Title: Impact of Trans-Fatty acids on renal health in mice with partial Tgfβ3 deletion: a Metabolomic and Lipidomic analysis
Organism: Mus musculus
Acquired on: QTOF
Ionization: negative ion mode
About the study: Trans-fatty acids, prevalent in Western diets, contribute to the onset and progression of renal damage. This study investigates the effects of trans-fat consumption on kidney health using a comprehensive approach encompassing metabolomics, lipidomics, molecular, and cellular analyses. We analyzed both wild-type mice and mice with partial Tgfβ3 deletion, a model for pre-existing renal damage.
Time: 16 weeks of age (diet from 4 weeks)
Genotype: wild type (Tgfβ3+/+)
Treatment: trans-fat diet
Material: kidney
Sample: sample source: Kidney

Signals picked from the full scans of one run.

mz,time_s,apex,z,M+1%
158.979,38,1.6e4,1,20
304.909,38,1.1e4,1,20
114.989,38,1.0e4,-,-
326.903,40,1.4e4,-,-
102.933,40,1.1e4,-,-
258.916,40,1.0e4,-,-
192.930,40,4.6e3,-,-
112.986,41,1.3e5,-,-
264.934,41,1.4e4,-,-
235.926,41,8.7e3,-,-
168.028,42,5.6e4,-,-
184.001,42,1.4e4,-,-
154.062,42,5.6e3,-,-
378.081,42,4.7e3,-,-
134.047,43,2.0e5,-,-
146.046,43,3.8e4,-,-
102.056,43,3.2e4,-,-
243.062,43,2.6e4,-,-
181.072,43,1.7e4,-,-
302.066,43,1.2e4,-,-
139.984,43,1.1e4,-,-
293.042,43,8.2e3,-,-
110.024,43,7.0e3,-,-
356.099,43,5.9e3,1,26
145.061,43,5.8e3,-,-
88.040,43,5.8e3,-,-
330.997,43,5.7e3,-,-
119.036,43,4.7e3,-,-
92.026,43,4.6e3,-,-
180.066,43,4.3e3,-,-
93.045,43,4.3e3,-,-
95.934,43,3.5e3,-,-
124.008,44,7.6e5,1,3
267.074,44,1.2e5,1,12
271.004,44,4.7e4,-,-
135.031,44,3.9e4,1,6
193.035,44,3.1e4,1,7
214.048,44,3.1e4,-,-
390.954,44,2.2e4,-,-
181.966,44,1.9e4,-,-
286.978,44,1.9e4,-,-
392.951,44,1.5e4,-,-
132.030,44,1.4e4,-,-
282.084,44,9.2e3,-,-
113.024,44,8.9e3,-,-
340.033,44,8.3e3,-,-
108.020,44,8.0e3,-,-
140.011,44,7.4e3,-,-
179.056,44,7.3e3,-,-
183.963,44,7.1e3,-,-
94.925,44,5.9e3,-,-
175.024,44,5.1e3,-,-
106.981,44,4.7e3,-,-
250.994,44,4.7e3,-,-
133.014,44,4.7e3,-,-
273.001,44,4.6e3,-,-
414.070,44,4.2e3,-,-
377.085,44,3.7e3,-,-
160.842,45,9.3e5,-,-
162.839,45,8.4e5,-,-
197.808,45,4.8e5,-,-
195.811,45,3.6e5,-,-
164.836,45,2.6e5,-,-
199.805,45,2.1e5,-,-
381.111,45,6.1e4,-,-
158.846,45,4.3e4,-,-
201.802,45,4.2e4,-,-
360.071,45,3.9e4,1,14
337.044,45,3.1e4,1,12
128.035,45,2.7e4,1,6
166.833,45,2.4e4,-,-
161.842,45,1.8e4,-,-
163.839,45,1.7e4,-,-
193.815,45,1.7e4,-,-
151.026,45,1.7e4,-,-
167.021,45,1.1e4,-,-
195.051,45,7.9e3,-,-
249.879,45,5.7e3,-,-
213.902,45,5.5e3,-,-
245.043,45,5.5e3,-,-
420.035,45,5.4e3,-,-
332.018,45,5.3e3,-,-
383.109,45,4.8e3,-,-
282.931,45,4.2e3,-,-
251.877,45,4.1e3,-,-
249.022,45,4.0e3,-,-
338.918,45,4.0e3,-,-
125.873,46,2.7e5,-,-
242.080,46,2.4e5,1,8
127.870,46,1.7e5,-,-
273.038,46,1.3e5,1,8
185.022,46,5.4e4,1,5
110.985,46,3.2e4,-,-
129.867,46,2.7e4,-,-
185.875,46,2.3e4,1,22
168.043,46,1.8e4,1,6
292.072,46,1.8e4,1,13
123.878,46,1.7e4,-,-
141.867,46,1.6e4,-,-
152.995,46,1.4e4,-,-
